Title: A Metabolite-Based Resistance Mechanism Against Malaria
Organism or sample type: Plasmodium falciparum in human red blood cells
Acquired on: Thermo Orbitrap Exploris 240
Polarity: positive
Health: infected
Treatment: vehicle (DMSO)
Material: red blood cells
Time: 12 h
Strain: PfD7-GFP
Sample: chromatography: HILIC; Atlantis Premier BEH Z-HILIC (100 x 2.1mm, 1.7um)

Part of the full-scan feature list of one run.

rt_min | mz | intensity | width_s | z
13.27 | 275.9340 | 6.9e4 | 23 | -
13.27 | 215.6180 | 6.3e4 | 6 | -
13.30 | 358.0292 | 1.1e5 | 25 | -
13.30 | 893.0582 | 8.7e4 | 9 | -
13.32 | 358.2078 | 8.0e4 | 11 | -
13.35 | 84.0806 | 5.0e5 | 11 | 1
13.35 | 842.6651 | 6.4e4 | 14 | -
13.38 | 169.0945 | 1.9e5 | 11 | -
13.38 | 857.4685 | 1.6e5 | 5 | -
13.38 | 857.3679 | 1.5e5 | 7 | -
13.38 | 779.5170 | 9.4e4 | 7 | -
13.38 | 840.2758 | 7.6e4 | 14 | 3
13.38 | 478.9895 | 6.4e4 | 11 | -
13.40 | 485.1983 | 1.5e5 | 8 | -
13.40 | 147.1090 | 1.2e5 | 6 | -
13.40 | 482.1526 | 1.1e5 | 9 | -
13.40 | 587.1483 | 7.9e4 | 6 | -
13.40 | 489.1713 | 7.2e4 | 7 | -
13.40 | 721.1915 | 6.4e4 | 9 | -
13.40 | 335.0732 | 6.2e4 | 6 | -
13.41 | 136.1062 | 1.9e5 | 6 | -
13.41 | 156.0765 | 1.7e5 | 6 | -
13.41 | 147.1164 | 1.5e5 | 7 | -
13.41 | 129.1020 | 1.4e5 | 9 | -
13.41 | 757.5520 | 1.3e5 | 10 | -
13.41 | 161.1282 | 1.1e5 | 5 | -
13.41 | 147.1156 | 1.0e5 | 6 | -
13.41 | 779.6081 | 9.7e4 | 12 | -
13.41 | 759.4012 | 9.1e4 | 11 | -
13.41 | 293.2180 | 8.6e4 | 7 | -
13.41 | 152.1293 | 7.9e4 | 7 | -
13.41 | 757.6506 | 7.0e4 | 9 | -
13.41 | 852.6399 | 7.0e4 | 11 | -
13.41 | 511.1531 | 6.4e4 | 6 | -
13.43 | 846.6649 | 1.7e5 | 10 | -
13.43 | 721.2874 | 1.3e5 | 7 | -
13.43 | 846.9430 | 8.8e4 | 18 | -
13.43 | 721.0960 | 8.6e4 | 9 | -
13.43 | 842.3879 | 7.9e4 | 11 | -
13.43 | 290.1455 | 7.8e4 | 7 | -
13.43 | 779.4262 | 6.4e4 | 11 | -
13.44 | 842.6100 | 7.1e4 | 11 | -
13.46 | 846.7766 | 1.7e5 | 7 | -
13.46 | 262.1393 | 1.5e5 | 12 | -
13.46 | 799.6317 | 7.0e4 | 16 | -
13.48 | 86.0962 | 3.3e5 | 9 | -
13.48 | 103.1227 | 3.0e5 | 8 | -
13.49 | 194.1172 | 4.4e5 | 106 | -
13.49 | 896.2921 | 8.7e4 | 28 | -
13.49 | 893.1744 | 8.7e4 | 6 | -
13.51 | 794.6302 | 8.4e4 | 11 | -
13.51 | 798.0008 | 7.3e4 | 10 | -
13.52 | 759.1505 | 8.2e4 | 11 | -
13.52 | 838.7216 | 6.5e4 | 8 | 1
13.54 | 118.0860 | 5.0e5 | 180 | 1
13.54 | 205.1179 | 2.5e5 | 6 | -
13.54 | 375.3211 | 1.8e5 | 15 | 1
13.55 | 364.0647 | 1.4e5 | 15 | -
13.55 | 893.3521 | 9.6e4 | 7 | -
13.55 | 249.0449 | 7.8e4 | 7 | -
13.55 | 723.2398 | 7.6e4 | 7 | -
13.55 | 838.9978 | 7.5e4 | 5 | -
13.55 | 891.2938 | 6.7e4 | 12 | -
13.55 | 241.0308 | 6.2e4 | 8 | -
13.57 | 846.6090 | 1.8e5 | 6 | -
13.57 | 799.2118 | 1.5e5 | 4 | -
13.57 | 840.6659 | 7.9e4 | 18 | -
13.57 | 843.9460 | 6.8e4 | 11 | -
13.58 | 349.2076 | 1.8e5 | 6 | -
13.58 | 721.4795 | 8.3e4 | 9 | -
13.58 | 844.0006 | 6.1e4 | 17 | -
13.60 | 843.2741 | 8.1e4 | 9 | -
13.60 | 758.5002 | 6.6e4 | 16 | -
13.60 | 842.6099 | 6.4e4 | 8 | -
13.61 | 337.1712 | 5.1e5 | 11 | 1
13.61 | 896.6457 | 1.4e5 | 22 | -
13.61 | 511.0955 | 8.3e4 | 6 | -
13.61 | 841.8898 | 8.1e4 | 13 | -
13.61 | 797.6313 | 7.8e4 | 11 | -
13.61 | 851.9719 | 6.8e4 | 9 | -
13.63 | 888.4083 | 8.2e4 | 14 | -
13.64 | 219.0049 | 3.2e5 | 15 | -
13.64 | 846.8313 | 1.5e5 | 8 | -
13.64 | 797.9486 | 8.6e4 | 4 | -
13.64 | 842.4432 | 8.5e4 | 9 | -
13.64 | 800.2619 | 7.0e4 | 16 | -
13.66 | 191.1023 | 7.0e4 | 9 | -
13.68 | 237.0155 | 2.7e5 | 13 | -
13.68 | 313.0290 | 2.2e5 | 16 | -
13.68 | 759.3010 | 1.5e5 | 7 | -
13.68 | 896.4103 | 1.2e5 | 16 | -
13.68 | 374.3007 | 1.2e5 | 10 | -
13.68 | 757.0512 | 1.1e5 | 5 | -
13.68 | 887.2909 | 1.1e5 | 12 | -
13.68 | 795.4188 | 7.7e4 | 7 | -
13.68 | 850.4465 | 7.3e4 | 9 | -
13.68 | 261.0366 | 7.1e4 | 19 | -
13.69 | 273.0366 | 3.1e5 | 15 | -
13.69 | 896.4688 | 1.6e5 | 17 | -
13.69 | 759.2010 | 1.0e5 | 6 | -
